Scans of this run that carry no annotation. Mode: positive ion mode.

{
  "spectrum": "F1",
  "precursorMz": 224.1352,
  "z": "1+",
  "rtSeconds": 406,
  "x": [58.067, 60.083, 79.057, 91.057, 93.073, 95.052, 97.971, 113.967, 119.053, 121.069, 141.962, 159.974, 165.060, 224.135],
  "ab": [14, 9, 24, 16, 67, 6, 4, 20, 7, 24, 8, 7, 41, 100]
}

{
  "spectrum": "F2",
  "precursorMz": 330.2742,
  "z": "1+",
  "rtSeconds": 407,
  "x": [55.056, 67.056, 69.072, 79.057, 81.072, 83.088, 93.073, 95.088, 107.089, 109.105, 139.116, 173.123, 277.224, 295.236],
  "ab": [45, 85, 44, 37, 100, 33, 65, 48, 35, 55, 37, 50, 72, 43]
}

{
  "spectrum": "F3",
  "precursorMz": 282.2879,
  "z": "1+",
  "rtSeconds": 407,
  "x": [55.056, 56.051, 57.072, 67.056, 69.072, 79.057, 81.072, 82.067, 83.088, 93.073, 95.088, 252.275, 264.276, 282.288],
  "ab": [10, 13, 6, 10, 9, 6, 9, 5, 5, 5, 7, 9, 8, 100]
}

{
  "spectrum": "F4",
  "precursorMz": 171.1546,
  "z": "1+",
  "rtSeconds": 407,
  "x": [55.056, 72.047, 83.088, 89.074, 111.084, 171.154],
  "ab": [23, 99, 33, 93, 6, 100]
}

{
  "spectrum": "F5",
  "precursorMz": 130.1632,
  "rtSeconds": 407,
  "x": [57.072, 74.026, 74.099, 78.001, 84.083, 87.007, 88.115, 113.967, 130.163],
  "ab": [7, 6, 10, 9, 3, 34, 48, 7, 100]
}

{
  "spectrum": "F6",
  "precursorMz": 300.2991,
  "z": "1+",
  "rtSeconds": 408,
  "x": [55.056, 56.051, 57.072, 67.056, 69.072, 79.057, 81.072, 83.088, 93.073, 95.088, 252.276, 264.276, 282.287],
  "ab": [12, 13, 7, 11, 9, 7, 7, 5, 4, 8, 13, 8, 100]
}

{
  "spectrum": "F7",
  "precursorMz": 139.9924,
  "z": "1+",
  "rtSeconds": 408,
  "x": [53.064, 57.937, 58.067, 70.067, 75.901, 83.063, 98.965, 99.862, 116.975, 120.009, 139.993],
  "ab": [4, 25, 26, 5, 6, 6, 6, 6, 100, 5, 7]
}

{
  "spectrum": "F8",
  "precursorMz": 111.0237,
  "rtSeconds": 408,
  "x": [55.056, 70.067, 87.007, 88.007, 93.047, 97.013, 98.010],
  "ab": [4, 10, 6, 100, 5, 57, 4]
}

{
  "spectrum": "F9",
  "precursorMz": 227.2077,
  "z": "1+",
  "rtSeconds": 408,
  "x": [55.056, 69.072, 81.072, 83.088, 85.067, 95.088, 107.089, 109.105, 121.105, 123.121, 135.121, 149.137, 151.153, 191.185],
  "ab": [20, 84, 29, 30, 22, 100, 31, 95, 43, 35, 35, 38, 59, 60]
}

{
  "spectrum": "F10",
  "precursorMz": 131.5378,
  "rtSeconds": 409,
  "x": [69.072, 79.001, 86.099, 88.007, 97.013, 115.968, 116.975],
  "ab": [6, 4, 100, 85, 31, 16, 4]
}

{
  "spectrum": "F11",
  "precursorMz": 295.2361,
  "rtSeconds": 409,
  "x": [55.056, 57.072, 67.056, 79.057, 81.072, 83.088, 91.057, 93.073, 95.088, 106.068, 107.072, 261.175, 277.225, 295.236],
  "ab": [16, 8, 12, 11, 11, 9, 11, 13, 8, 100, 67, 33, 13, 8]
}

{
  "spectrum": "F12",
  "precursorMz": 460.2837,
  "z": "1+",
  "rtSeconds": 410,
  "x": [69.036, 107.089, 119.089, 135.085, 415.224],
  "ab": [5, 13, 100, 22, 8]
}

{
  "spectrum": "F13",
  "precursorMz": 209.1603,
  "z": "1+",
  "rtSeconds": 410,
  "x": [55.056, 57.072, 68.999, 69.072, 83.052, 83.088, 93.073, 107.089, 111.084, 125.100, 135.085, 153.096, 181.165, 209.160],
  "ab": [1, 21, 3, 3, 2, 2, 1, 2, 2, 5, 2, 11, 1, 100]
}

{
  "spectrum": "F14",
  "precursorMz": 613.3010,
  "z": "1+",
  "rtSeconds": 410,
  "x": [81.072, 119.089, 126.026, 159.122, 199.154, 208.071, 209.139, 213.171, 319.252, 337.262, 462.281, 480.292, 498.305, 516.315],
  "ab": [11, 12, 57, 10, 13, 14, 14, 12, 18, 28, 100, 50, 36, 17]
}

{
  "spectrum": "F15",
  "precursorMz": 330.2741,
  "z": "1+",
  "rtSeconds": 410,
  "x": [55.056, 67.056, 69.072, 79.057, 81.072, 83.088, 91.057, 93.073, 95.088, 109.105, 139.116, 173.123, 277.225, 295.234],
  "ab": [56, 95, 43, 59, 100, 43, 31, 66, 55, 43, 32, 44, 69, 41]
}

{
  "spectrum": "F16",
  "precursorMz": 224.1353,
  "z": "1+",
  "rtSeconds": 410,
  "x": [58.067, 60.083, 79.057, 91.057, 93.073, 113.967, 119.052, 121.069, 141.963, 155.979, 159.974, 165.060, 200.979, 224.135],
  "ab": [14, 11, 24, 14, 72, 16, 10, 23, 11, 6, 11, 40, 6, 100]
}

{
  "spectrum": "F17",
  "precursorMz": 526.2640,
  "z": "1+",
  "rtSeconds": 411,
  "x": [67.056, 81.072, 88.042, 93.073, 95.088, 107.089, 109.105, 119.089, 126.026, 149.101, 151.080, 154.067, 197.087, 341.314],
  "ab": [10, 18, 9, 11, 11, 14, 10, 10, 9, 11, 9, 19, 100, 13]
}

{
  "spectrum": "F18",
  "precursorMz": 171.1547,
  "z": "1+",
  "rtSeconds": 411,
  "x": [55.056, 72.047, 83.088, 84.104, 89.074, 111.084, 171.154],
  "ab": [26, 97, 40, 4, 99, 4, 100]
}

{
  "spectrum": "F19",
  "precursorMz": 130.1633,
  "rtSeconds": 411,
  "x": [57.072, 59.062, 72.083, 74.026, 74.099, 78.001, 85.078, 87.007, 87.094, 88.115, 113.075, 113.111, 113.967, 130.163],
  "ab": [11, 3, 11, 5, 10, 11, 3, 55, 3, 55, 4, 3, 11, 100]
}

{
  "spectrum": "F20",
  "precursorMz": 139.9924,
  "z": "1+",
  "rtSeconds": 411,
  "x": [57.047, 57.937, 58.031, 58.067, 65.077, 70.067, 71.063, 83.063, 98.074, 99.014, 99.058, 116.976, 122.075, 126.856],
  "ab": [6, 25, 15, 28, 4, 7, 6, 6, 47, 5, 14, 100, 19, 5]
}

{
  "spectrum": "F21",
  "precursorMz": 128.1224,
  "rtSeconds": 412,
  "x": [55.056, 58.067, 59.062, 70.067, 82.068, 85.079, 86.063, 100.079, 111.095, 128.122],
  "ab": [4, 12, 6, 83, 10, 14, 8, 10, 100, 9]
}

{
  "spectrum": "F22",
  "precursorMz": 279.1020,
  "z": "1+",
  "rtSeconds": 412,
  "x": [67.056, 81.072, 92.052, 93.073, 95.088, 109.104, 149.028, 173.057, 201.052, 204.050, 219.064, 236.052, 250.888, 279.101],
  "ab": [9, 8, 3, 4, 4, 3, 46, 5, 27, 3, 35, 3, 3, 100]
}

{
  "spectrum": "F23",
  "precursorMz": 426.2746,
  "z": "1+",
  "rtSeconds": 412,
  "x": [57.035, 57.072, 67.056, 69.072, 71.088, 81.072, 85.104, 95.089, 285.251],
  "ab": [8, 20, 5, 5, 17, 9, 6, 6, 100]
}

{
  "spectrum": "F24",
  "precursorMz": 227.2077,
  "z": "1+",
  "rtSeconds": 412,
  "x": [67.056, 69.072, 81.072, 83.088, 85.067, 95.088, 107.089, 109.105, 121.105, 123.121, 135.121, 149.137, 151.153, 191.185],
  "ab": [22, 90, 28, 32, 19, 100, 33, 97, 49, 36, 37, 38, 71, 60]
}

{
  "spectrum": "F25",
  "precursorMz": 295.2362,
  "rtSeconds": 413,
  "x": [55.056, 67.056, 71.088, 79.057, 81.072, 83.088, 91.057, 93.073, 95.088, 106.068, 107.072, 261.176, 277.224, 295.235],
  "ab": [16, 11, 8, 10, 15, 7, 11, 8, 9, 100, 70, 35, 17, 9]
}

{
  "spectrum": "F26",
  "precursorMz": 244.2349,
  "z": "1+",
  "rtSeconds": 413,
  "x": [69.072, 81.072, 83.088, 85.067, 95.088, 107.089, 109.104, 121.105, 123.121, 135.121, 149.137, 151.153, 191.185, 227.207],
  "ab": [53, 18, 20, 13, 68, 22, 62, 36, 22, 29, 24, 50, 76, 100]
}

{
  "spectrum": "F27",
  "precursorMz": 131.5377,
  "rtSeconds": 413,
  "x": [79.001, 86.099, 88.007, 97.013, 115.968, 116.975],
  "ab": [5, 100, 70, 36, 13, 4]
}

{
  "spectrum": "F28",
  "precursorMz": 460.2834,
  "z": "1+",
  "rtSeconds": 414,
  "x": [69.036, 81.072, 91.057, 107.089, 119.089, 135.085, 415.223],
  "ab": [6, 4, 4, 14, 100, 21, 4]
}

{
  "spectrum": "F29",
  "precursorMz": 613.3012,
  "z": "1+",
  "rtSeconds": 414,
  "x": [107.089, 119.089, 126.026, 157.106, 199.154, 208.071, 209.138, 227.151, 319.252, 337.262, 462.281, 480.292, 498.303, 516.313],
  "ab": [12, 14, 70, 12, 13, 14, 22, 15, 21, 29, 100, 64, 46, 23]
}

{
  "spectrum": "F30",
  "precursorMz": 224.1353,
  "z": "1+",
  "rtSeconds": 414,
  "x": [58.067, 60.083, 79.057, 91.057, 93.073, 97.972, 113.967, 119.053, 121.069, 141.963, 159.974, 165.060, 200.978, 224.135],
  "ab": [16, 6, 22, 18, 73, 6, 25, 9, 20, 12, 14, 39, 6, 100]
}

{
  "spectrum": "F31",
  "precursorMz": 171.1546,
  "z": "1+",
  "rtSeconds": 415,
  "x": [55.056, 72.047, 83.088, 89.074, 100.115, 171.154],
  "ab": [23, 98, 35, 86, 5, 100]
}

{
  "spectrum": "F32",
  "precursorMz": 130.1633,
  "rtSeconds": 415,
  "x": [57.072, 59.062, 70.067, 72.083, 74.026, 74.099, 78.001, 84.083, 85.079, 87.007, 88.115, 113.074, 113.967, 130.163],
  "ab": [8, 3, 3, 10, 5, 11, 7, 3, 5, 31, 51, 2, 5, 100]
}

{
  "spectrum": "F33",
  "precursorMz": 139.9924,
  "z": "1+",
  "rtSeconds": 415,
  "x": [57.937, 58.031, 58.067, 69.072, 70.067, 83.063, 98.074, 112.056, 116.976, 122.075, 139.992],
  "ab": [27, 13, 27, 7, 6, 7, 31, 5, 100, 10, 6]
}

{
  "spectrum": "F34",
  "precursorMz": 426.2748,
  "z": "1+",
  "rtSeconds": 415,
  "x": [57.036, 57.072, 62.062, 69.072, 71.088, 81.072, 85.104, 95.088, 109.104, 285.251],
  "ab": [11, 25, 7, 5, 17, 9, 10, 13, 6, 100]
}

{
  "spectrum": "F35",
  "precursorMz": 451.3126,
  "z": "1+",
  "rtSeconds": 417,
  "x": [58.997, 67.056, 69.072, 76.024, 81.072, 93.073, 95.088, 107.089, 109.105, 116.020, 121.105, 144.016, 162.027, 179.054],
  "ab": [19, 23, 24, 87, 100, 27, 45, 21, 30, 36, 23, 21, 61, 96]
}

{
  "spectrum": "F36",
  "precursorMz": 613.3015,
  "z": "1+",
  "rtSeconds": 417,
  "x": [105.073, 126.026, 145.106, 157.106, 199.154, 208.070, 209.139, 227.151, 319.252, 337.262, 462.281, 480.292, 498.303, 516.311],
  "ab": [18, 83, 16, 16, 16, 18, 30, 18, 17, 32, 100, 63, 43, 17]
}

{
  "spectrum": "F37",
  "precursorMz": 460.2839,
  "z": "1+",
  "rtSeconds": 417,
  "x": [69.036, 107.089, 119.089, 135.085, 415.225],
  "ab": [5, 17, 100, 25, 4]
}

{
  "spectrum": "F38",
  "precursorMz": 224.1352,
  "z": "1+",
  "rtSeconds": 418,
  "x": [58.067, 60.083, 79.057, 91.057, 93.073, 97.972, 113.967, 119.053, 121.069, 141.963, 155.980, 159.974, 165.060, 224.135],
  "ab": [13, 6, 27, 21, 72, 7, 25, 9, 24, 15, 7, 18, 41, 100]
}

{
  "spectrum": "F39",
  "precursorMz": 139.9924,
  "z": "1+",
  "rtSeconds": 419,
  "x": [55.031, 57.937, 58.067, 69.072, 70.067, 80.888, 83.063, 88.961, 98.099, 116.976],
  "ab": [9, 31, 33, 6, 11, 5, 12, 5, 6, 100]
}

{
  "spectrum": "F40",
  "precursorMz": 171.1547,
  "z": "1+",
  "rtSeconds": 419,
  "x": [55.056, 72.047, 83.088, 89.074, 100.115, 171.154],
  "ab": [20, 100, 23, 88, 5, 96]
}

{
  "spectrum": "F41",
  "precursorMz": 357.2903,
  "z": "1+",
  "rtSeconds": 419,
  "x": [67.056, 81.072, 93.073, 95.088, 105.073, 107.089, 109.105, 119.089, 121.105, 133.105, 135.121, 161.138, 215.185, 357.289],
  "ab": [21, 32, 23, 32, 21, 27, 26, 22, 18, 14, 18, 16, 18, 100]
}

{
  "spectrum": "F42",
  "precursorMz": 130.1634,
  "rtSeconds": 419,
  "x": [57.072, 74.026, 74.099, 78.001, 84.083, 87.007, 88.115, 96.012, 113.967, 130.163],
  "ab": [11, 5, 12, 9, 3, 45, 52, 2, 11, 100]
}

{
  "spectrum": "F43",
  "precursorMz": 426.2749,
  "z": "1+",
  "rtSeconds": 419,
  "x": [57.035, 57.072, 62.062, 69.072, 71.088, 81.072, 85.104, 95.088, 109.105, 155.015, 254.255, 285.251, 365.220, 408.263],
  "ab": [5, 24, 24, 5, 15, 5, 8, 8, 5, 5, 9, 100, 7, 7]
}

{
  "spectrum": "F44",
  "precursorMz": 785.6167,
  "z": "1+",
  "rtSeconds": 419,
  "x": [67.056, 81.072, 93.073, 95.088, 107.089, 109.105, 121.105, 133.105, 135.121, 147.121, 149.137, 161.138, 339.278, 357.290],
  "ab": [6, 15, 9, 12, 11, 9, 13, 9, 12, 7, 9, 10, 12, 100]
}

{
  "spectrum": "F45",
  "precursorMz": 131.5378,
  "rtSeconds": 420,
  "x": [69.072, 79.001, 86.099, 88.007, 97.013, 115.967, 116.976],
  "ab": [6, 6, 100, 94, 42, 15, 6]
}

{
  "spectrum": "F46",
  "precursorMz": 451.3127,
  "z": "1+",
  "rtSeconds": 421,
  "x": [67.056, 69.072, 76.024, 81.072, 93.073, 95.088, 107.089, 109.105, 116.020, 121.105, 144.016, 149.137, 162.027, 179.054],
  "ab": [17, 25, 79, 100, 33, 38, 26, 23, 24, 24, 17, 15, 57, 88]
}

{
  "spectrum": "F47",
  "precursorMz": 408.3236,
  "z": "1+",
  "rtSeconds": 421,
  "x": [81.072, 93.073, 107.089, 119.089, 121.105, 145.106, 147.122, 157.106, 159.121, 161.137, 337.263, 355.273, 373.284, 408.323],
  "ab": [15, 12, 12, 13, 8, 10, 8, 9, 9, 9, 36, 100, 47, 14]
}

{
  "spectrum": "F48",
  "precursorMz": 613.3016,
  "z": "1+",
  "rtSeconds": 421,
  "x": [107.089, 119.089, 126.026, 159.122, 208.070, 209.140, 213.170, 227.151, 319.250, 337.261, 462.281, 480.292, 498.302, 516.313],
  "ab": [13, 13, 72, 13, 17, 19, 12, 19, 24, 34, 100, 49, 38, 20]
}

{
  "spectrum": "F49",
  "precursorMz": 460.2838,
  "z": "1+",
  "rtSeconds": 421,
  "x": [69.036, 107.089, 119.089, 135.085, 415.222],
  "ab": [7, 15, 100, 25, 6]
}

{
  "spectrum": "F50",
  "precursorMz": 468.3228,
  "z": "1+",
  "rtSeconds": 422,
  "x": [55.056, 57.072, 60.083, 81.072, 86.099, 104.110, 109.104, 125.004, 184.079, 397.322, 415.332, 450.309, 468.323],
  "ab": [4, 6, 15, 4, 50, 100, 4, 23, 96, 5, 4, 9, 43]
}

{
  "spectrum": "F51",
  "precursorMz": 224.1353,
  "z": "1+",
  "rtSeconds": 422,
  "x": [58.067, 60.083, 79.057, 91.057, 93.073, 97.972, 113.967, 119.053, 121.068, 141.963, 155.980, 159.974, 165.060, 224.135],
  "ab": [15, 9, 24, 18, 66, 8, 29, 9, 22, 14, 5, 18, 36, 100]
}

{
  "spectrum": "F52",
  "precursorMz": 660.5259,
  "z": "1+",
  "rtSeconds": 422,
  "x": [55.056, 67.056, 81.072, 93.073, 97.104, 99.083, 107.089, 109.104, 151.116, 173.123, 195.144, 213.154, 277.224, 295.235],
  "ab": [40, 64, 63, 46, 38, 34, 42, 51, 33, 57, 50, 44, 100, 86]
}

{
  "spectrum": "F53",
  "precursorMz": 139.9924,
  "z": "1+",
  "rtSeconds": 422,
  "x": [57.937, 58.067, 69.072, 72.012, 83.063, 98.041, 109.953, 116.975, 139.992],
  "ab": [38, 42, 8, 7, 10, 5, 7, 100, 7]
}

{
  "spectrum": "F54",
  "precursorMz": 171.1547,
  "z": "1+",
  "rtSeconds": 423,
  "x": [55.056, 72.047, 83.088, 89.074, 100.115, 171.154],
  "ab": [25, 98, 33, 92, 5, 100]
}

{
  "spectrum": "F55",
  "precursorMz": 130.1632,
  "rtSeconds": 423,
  "x": [57.072, 74.026, 74.099, 77.003, 78.001, 84.083, 86.009, 86.099, 87.007, 88.115, 96.012, 113.967, 130.163],
  "ab": [8, 4, 11, 2, 8, 2, 2, 2, 40, 44, 3, 9, 100]
}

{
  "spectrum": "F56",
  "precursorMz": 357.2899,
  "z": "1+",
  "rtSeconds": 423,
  "x": [67.056, 81.073, 93.073, 95.088, 105.073, 107.089, 109.105, 119.089, 121.105, 133.105, 135.121, 159.122, 161.138, 357.289],
  "ab": [28, 44, 34, 58, 37, 45, 42, 24, 34, 30, 22, 22, 22, 100]
}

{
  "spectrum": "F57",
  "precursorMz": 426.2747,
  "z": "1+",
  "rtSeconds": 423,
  "x": [57.072, 62.062, 67.056, 69.072, 71.088, 81.072, 85.104, 95.088, 155.015, 254.256, 285.251, 365.221, 408.263],
  "ab": [19, 24, 4, 4, 17, 6, 7, 9, 6, 8, 100, 7, 5]
}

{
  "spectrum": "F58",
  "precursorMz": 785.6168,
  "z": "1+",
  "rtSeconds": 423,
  "x": [67.056, 81.072, 93.073, 95.088, 105.073, 107.089, 109.105, 119.089, 121.105, 133.106, 135.121, 147.121, 339.278, 357.289],
  "ab": [6, 15, 10, 14, 6, 12, 9, 9, 11, 8, 12, 8, 11, 100]
}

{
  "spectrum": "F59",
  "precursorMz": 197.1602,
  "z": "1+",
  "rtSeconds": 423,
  "x": [52.903, 56.967, 57.072, 83.052, 95.088, 99.083, 109.992, 123.084, 141.095, 197.160],
  "ab": [5, 5, 100, 9, 13, 6, 6, 10, 89, 91]
}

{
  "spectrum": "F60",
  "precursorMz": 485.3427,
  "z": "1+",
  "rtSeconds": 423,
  "x": [57.072, 67.056, 69.072, 71.088, 81.072, 93.073, 95.088, 98.987, 107.088, 109.105, 275.171, 313.284, 467.329, 485.341],
  "ab": [28, 10, 11, 26, 24, 10, 35, 12, 13, 13, 9, 100, 20, 11]
}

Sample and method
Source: Mus musculus
MS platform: Q Exactive
Study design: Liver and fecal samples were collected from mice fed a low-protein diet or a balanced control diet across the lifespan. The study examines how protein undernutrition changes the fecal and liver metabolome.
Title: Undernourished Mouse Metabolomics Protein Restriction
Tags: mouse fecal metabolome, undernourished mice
